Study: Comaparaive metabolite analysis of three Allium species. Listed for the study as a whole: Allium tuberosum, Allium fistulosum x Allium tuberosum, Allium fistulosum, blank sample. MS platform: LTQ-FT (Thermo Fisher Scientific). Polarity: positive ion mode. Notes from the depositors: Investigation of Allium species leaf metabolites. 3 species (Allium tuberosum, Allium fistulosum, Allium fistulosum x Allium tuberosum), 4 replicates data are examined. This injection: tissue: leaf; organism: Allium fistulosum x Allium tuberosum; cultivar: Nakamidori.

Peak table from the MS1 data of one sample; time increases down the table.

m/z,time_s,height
195.088,683,2.4e4
209.102,683,1.8e4
223.107,683,1.6e4
182.081,685,2.3e4
350.053,686,4.3e4
249.206,686,3.5e4
810.433,686,2.4e4
256.575,686,2.3e4
455.048,686,2.2e4
193.554,688,5.6e4
417.197,688,4.5e4
516.114,688,2.7e4
308.019,688,2.7e4
277.088,690,8.3e4
678.202,690,6.3e4
547.700,690,6.0e4
662.135,690,4.8e4
226.128,690,4.6e4
517.121,690,3.7e4
652.250,690,3.5e4
443.653,690,3.4e4
756.297,690,3.3e4
390.176,690,2.9e4
182.081,690,2.8e4
540.170,690,2.4e4
1146.752,690,2.2e4
1119.723,690,2.0e4
651.746,690,1.9e4
349.045,691,7.8e4
235.181,693,9.0e4
609.299,693,1.8e4
1495.687,693,1.5e4
214.067,693,1.5e4
209.102,695,5.9e4
193.554,695,4.0e4
235.183,697,1.6e4
611.167,699,1.9e4
173.128,702,3.7e4
227.983,704,1.4e4
274.006,708,4.7e4
